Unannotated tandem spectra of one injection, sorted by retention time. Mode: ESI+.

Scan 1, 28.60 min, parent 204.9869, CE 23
88.9784 22
97.8618 11
105.0087 12
202.0894 26
204.9868 100

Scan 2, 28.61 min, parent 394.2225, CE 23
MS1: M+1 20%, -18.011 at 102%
79.0062 54
103.1185 52
174.9901 48
181.1953 53
191.1500 60
223.8246 60
228.9634 100
287.1847 52
310.2897 56
383.1163 61

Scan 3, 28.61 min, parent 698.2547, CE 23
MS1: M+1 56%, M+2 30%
95.8916 64
193.0944 91
228.9693 100
232.0111 82
670.4785 75

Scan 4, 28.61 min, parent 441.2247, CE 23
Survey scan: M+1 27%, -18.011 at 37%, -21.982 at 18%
66.0558 4
160.1544 3
162.1337 5
172.8075 4
228.9643 4
441.2249 100

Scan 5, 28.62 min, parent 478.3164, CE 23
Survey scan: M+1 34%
106.0389 44
202.0894 100
227.8821 43
260.2609 50
474.3520 52

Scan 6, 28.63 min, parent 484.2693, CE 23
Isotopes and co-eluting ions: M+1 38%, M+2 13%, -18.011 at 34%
88.9781 18
124.8995 16
129.8643 15
202.0779 100
218.0839 14
318.2801 15
342.2481 15
484.2747 36

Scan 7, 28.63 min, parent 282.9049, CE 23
81.9586 21
201.2084 18
202.0780 100
228.9683 31
240.9904 23

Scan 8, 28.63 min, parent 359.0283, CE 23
88.9784 17
202.0775 100
223.9575 15
256.1954 14

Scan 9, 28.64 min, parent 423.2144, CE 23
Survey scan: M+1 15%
71.0353 9
162.7994 11
202.0774 46
284.7769 9
330.8338 9
345.8489 9
395.4467 9
423.2143 100

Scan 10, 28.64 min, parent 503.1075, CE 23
68.9279 14
110.8887 17
149.0448 32
180.9179 16
181.8057 15
202.0776 100
281.0505 24
283.7680 17
299.0614 62
415.0374 29

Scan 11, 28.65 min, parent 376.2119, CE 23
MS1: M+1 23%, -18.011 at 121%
50.3327 16
50.8693 18
54.7133 15
56.0402 16
58.0990 16
60.3272 18
83.6883 19
90.1166 16
96.4504 19
101.5170 15
111.6535 15
131.5682 17
134.4560 20
152.2532 17
193.6876 16
202.0774 100

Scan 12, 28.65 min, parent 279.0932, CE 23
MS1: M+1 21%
167.9592 5
167.9698 5
202.0778 23
228.9673 6
279.0932 100

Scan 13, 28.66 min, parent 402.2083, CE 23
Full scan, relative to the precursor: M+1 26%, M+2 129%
77.8735 18
118.0215 20
202.0779 100
216.1238 21
228.9603 85
275.2751 21
289.8591 20
316.8611 19
390.8719 22

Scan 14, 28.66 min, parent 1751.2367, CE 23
162.5670 24
202.0781 100
204.0997 24
213.5391 22
222.3786 22
415.6385 24
517.4426 21
571.4506 27
623.2281 27
698.4990 22

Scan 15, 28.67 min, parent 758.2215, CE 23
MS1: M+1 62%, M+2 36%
88.9783 5
94.9381 4
97.9666 5
149.0449 13
167.0559 9
219.1725 4
221.0846 7
225.0433 7
228.9691 5
239.0952 17
281.0506 31
299.0616 100
299.0817 6
341.0174 7
355.0696 33
359.0275 33
364.1476 4
415.0356 33
429.0883 54
503.1069 60
660.1482 5
758.2233 6

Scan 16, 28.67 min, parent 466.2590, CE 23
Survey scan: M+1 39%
65.0835 96
66.0634 90
149.1633 88
210.1073 100
248.9562 84
267.9585 83
268.2141 84
326.2372 91

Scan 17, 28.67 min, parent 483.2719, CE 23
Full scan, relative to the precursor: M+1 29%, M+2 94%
129.8534 24
226.8474 22
365.1268 19
483.2717 100

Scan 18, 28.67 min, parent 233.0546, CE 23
58.9201 14
61.9977 14
82.0079 12
88.9780 20
110.0725 13
122.9695 15
228.9591 23
228.9734 32
233.0544 100

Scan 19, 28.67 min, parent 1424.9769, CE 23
309.0427 73
347.6823 74
847.6039 100
1053.3093 77
1213.9058 83
1411.1862 74

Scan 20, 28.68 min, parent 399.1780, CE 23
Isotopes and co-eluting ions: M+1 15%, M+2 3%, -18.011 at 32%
90.0628 2
142.8699 2
198.0835 2
263.0701 2
389.3347 2
399.1776 100

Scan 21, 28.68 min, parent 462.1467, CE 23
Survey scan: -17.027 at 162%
60.0512 76
61.0202 82
126.0007 86
244.8478 81
276.2904 82
319.2234 84
333.9263 89
435.7773 100

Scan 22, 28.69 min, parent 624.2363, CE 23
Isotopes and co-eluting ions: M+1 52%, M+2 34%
118.0021 92
171.8049 100
209.1172 95
237.0965 93
304.1255 85
373.0064 94
405.6952 98
412.3054 88
426.3155 99
573.0376 98

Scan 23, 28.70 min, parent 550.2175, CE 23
88.9564 97
89.9946 70
146.0772 78
161.9444 64
182.1782 80
184.0379 77
190.0980 83
231.7431 71
331.7991 100
345.3362 70

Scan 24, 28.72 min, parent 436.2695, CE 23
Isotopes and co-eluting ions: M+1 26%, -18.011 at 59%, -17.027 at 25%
58.0309 77
107.0049 70
109.1345 67
117.1250 75
138.9114 64
154.8597 62
190.8089 65
228.9648 100
242.7653 75
321.8209 66

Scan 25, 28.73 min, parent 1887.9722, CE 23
545.0705 88
1331.2164 82
1366.8966 100
1505.6516 90

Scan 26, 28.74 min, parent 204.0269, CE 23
66.9011 13
204.0270 100

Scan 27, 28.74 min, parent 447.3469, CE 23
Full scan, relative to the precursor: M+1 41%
71.9331 85
73.0937 88
73.0967 84
82.0039 100
297.8354 84
427.0884 99
429.1467 97

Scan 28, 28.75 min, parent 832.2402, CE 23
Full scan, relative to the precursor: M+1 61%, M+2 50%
107.9668 11
202.0891 16
221.0849 22
239.0955 26
281.0514 11
299.0623 33
355.0698 100
359.0295 10
416.2702 9
429.0895 17
484.3922 9
503.1088 17
584.1661 10
594.1082 10

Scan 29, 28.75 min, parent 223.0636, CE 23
179.9060 20
186.9275 21
223.0639 100

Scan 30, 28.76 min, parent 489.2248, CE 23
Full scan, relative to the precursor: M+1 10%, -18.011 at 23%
129.8895 6
181.1548 8
202.0893 14
213.9426 6
220.1360 6
228.9632 12
307.8269 7
489.2257 100

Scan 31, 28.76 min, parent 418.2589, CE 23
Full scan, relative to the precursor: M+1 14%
55.6491 80
74.6817 86
80.1282 100
81.2543 72
81.9957 78
86.2848 84
97.5359 76
111.6054 70
115.6356 85
131.4531 71
304.5190 83
329.8567 79

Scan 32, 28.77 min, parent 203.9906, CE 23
47.0087 18
50.0074 16
54.0098 14
135.0722 16
169.8565 17
203.9909 100

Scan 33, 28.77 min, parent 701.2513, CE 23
198.8790 44
202.0658 100
275.7845 58
344.9428 57
522.5261 48
545.1255 52

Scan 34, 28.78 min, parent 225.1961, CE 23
64.9642 15
225.1964 100

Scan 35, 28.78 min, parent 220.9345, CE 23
90.9768 100
116.0640 28
138.0935 22
187.1251 25
202.0894 45

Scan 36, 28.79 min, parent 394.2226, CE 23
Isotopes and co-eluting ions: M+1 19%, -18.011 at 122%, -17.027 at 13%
57.9211 74
228.9694 100
239.9280 78
271.9043 78

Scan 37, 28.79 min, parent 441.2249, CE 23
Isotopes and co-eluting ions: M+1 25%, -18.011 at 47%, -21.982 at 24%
74.0704 3
83.0277 3
228.9615 6
296.2799 4
441.2247 100

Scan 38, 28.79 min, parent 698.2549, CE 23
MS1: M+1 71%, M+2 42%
101.1410 69
133.1469 71
202.0894 100
239.2158 70
256.8637 79
329.1314 72
419.1202 81
428.1019 70
602.2388 77

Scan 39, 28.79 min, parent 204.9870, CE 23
54.0528 13
55.0071 14
64.9490 16
88.9783 13
107.0898 11
166.0402 13
185.0629 13
202.0894 21
204.9869 100

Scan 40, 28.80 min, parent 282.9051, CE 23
163.0236 73
166.0827 71
172.8096 88
193.1236 100
193.2406 93
228.9667 88

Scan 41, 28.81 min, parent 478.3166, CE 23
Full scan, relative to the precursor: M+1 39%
94.1253 52
96.8834 46
202.0894 82
228.9682 100
341.1317 56
406.3071 46
435.9644 50
438.8078 52
441.9377 53

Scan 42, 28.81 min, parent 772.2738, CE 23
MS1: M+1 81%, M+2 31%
80.9478 51
228.9597 97
228.9749 100
271.7449 54
278.1269 51
301.2685 55
512.0989 56
532.9606 56

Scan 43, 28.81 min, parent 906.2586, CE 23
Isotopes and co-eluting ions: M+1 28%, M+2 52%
102.8519 61
107.9669 98
145.8402 62
160.8047 58
249.1327 76
355.0701 88
422.0974 68
430.0906 100
430.2412 67
563.3588 62

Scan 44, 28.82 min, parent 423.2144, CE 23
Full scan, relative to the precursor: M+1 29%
166.8241 8
226.8013 8
276.0527 9
423.2143 100

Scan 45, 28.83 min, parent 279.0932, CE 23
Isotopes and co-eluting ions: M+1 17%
50.9434 4
58.9411 4
94.8807 6
118.9813 4
127.8865 4
135.1466 4
177.9702 5
202.0893 8
279.0930 100

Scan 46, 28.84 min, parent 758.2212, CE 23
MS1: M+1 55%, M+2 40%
80.9479 9
106.9526 5
149.0454 7
185.2147 6
202.0893 11
221.0847 16
225.0433 13
239.0949 18
281.0510 36
295.1053 6
299.0617 100
299.0824 10
341.0165 8
355.0699 38
356.0738 5
359.0290 27
415.0366 46
428.6883 6
429.0883 55
503.1069 54
521.8000 6
649.4850 5

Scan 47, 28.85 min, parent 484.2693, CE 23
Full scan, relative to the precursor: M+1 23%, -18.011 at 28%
58.0653 65
58.9141 67
61.9768 56
71.9681 58
137.0260 61
175.0954 62
214.8769 65
228.9604 87
484.2730 100

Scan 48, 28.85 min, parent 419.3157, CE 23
54.9996 20
58.9829 22
72.9501 20
228.9696 100
302.2853 20
336.3617 21
381.2849 19

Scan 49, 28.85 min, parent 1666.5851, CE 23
156.5898 18
172.4670 18
228.9706 100
266.6069 19
301.9664 18
325.0289 19
331.2750 19
352.9170 18
379.4660 16
388.5978 22
439.7154 21
448.3465 18
483.2790 17
862.1495 19
869.4761 18
923.9692 18
1097.1091 18
1197.9913 22

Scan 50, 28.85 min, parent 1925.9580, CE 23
176.8486 71
178.6153 65
191.0178 83
307.8260 76
468.1983 65
696.7255 98
706.8067 82
1168.7715 76
1434.8757 75
1436.0564 78
1502.7936 88
1570.8705 100
1600.0167 80
1740.9697 81
1872.4684 77

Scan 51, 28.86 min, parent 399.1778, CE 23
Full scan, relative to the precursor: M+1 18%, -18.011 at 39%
50.0068 2
93.9497 2
130.8651 2
141.1867 2
175.8559 2
182.1555 2
183.9072 2
228.9691 3
399.1777 100

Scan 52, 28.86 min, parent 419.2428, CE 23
82.1128 84
85.0147 100
94.0600 81
122.0509 81
165.0719 79
228.9682 94

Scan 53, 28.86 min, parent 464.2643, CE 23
53.0716 85
186.9886 83
243.3056 92
266.0404 94
272.0215 100
285.7982 83
344.9556 83
372.1605 98

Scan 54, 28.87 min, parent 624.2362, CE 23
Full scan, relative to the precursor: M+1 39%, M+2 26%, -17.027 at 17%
68.9709 83
126.0077 79
228.9703 93
390.1339 94
452.7555 88
540.2580 100

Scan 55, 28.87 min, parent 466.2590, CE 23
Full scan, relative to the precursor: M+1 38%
133.9047 21
228.9632 100
256.9009 23
282.6968 21
292.8022 20

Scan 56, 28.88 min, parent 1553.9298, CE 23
164.3084 16
193.8862 16
228.9662 100
233.9958 14
235.3010 14
525.8187 18
733.4643 16
1183.2671 17

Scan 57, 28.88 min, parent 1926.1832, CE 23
161.4553 22
172.1476 25
202.0776 100
228.9665 26
470.2927 21
518.7662 24
578.5480 23
1300.6765 25

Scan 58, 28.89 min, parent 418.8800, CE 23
150.9244 18
189.1382 20
202.0778 100
203.0818 37
228.9651 26
240.2276 19
314.9027 18

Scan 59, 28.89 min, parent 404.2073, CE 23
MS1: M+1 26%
202.0778 100
220.7610 16
228.9692 96
309.3417 17

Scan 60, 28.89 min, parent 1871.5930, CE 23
158.4664 18
202.0676 21
202.0772 100
228.9688 97
363.8375 22
469.4240 20
486.3256 19
1377.8716 21

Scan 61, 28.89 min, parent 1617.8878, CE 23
175.2651 16
194.6006 17
202.0780 100
505.3015 17
817.2906 21
970.0378 21
1107.7616 17

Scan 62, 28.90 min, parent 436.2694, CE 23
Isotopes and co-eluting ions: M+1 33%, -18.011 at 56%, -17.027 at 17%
88.9783 17
99.1073 19
104.9060 16
106.0598 17
178.1059 17
190.8236 20
195.1151 16
202.0782 100
203.0824 26
228.9678 26

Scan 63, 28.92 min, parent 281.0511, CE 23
57.0650 14
100.0855 15
103.9299 14
104.8542 17
202.0775 100
281.0508 28

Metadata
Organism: Homo sapiens
Mass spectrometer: Thermo Orbitrap Exploris 240
Preparation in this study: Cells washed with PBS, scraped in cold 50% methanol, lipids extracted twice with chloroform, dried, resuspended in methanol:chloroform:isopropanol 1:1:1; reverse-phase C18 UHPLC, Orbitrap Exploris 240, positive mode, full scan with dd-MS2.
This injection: strain: HFF-hTERT fibroblasts; material: cultured fibroblast cells; treatment: HCMV infection (TB40/E-GFP); time: 24 hours post infection
Dataset: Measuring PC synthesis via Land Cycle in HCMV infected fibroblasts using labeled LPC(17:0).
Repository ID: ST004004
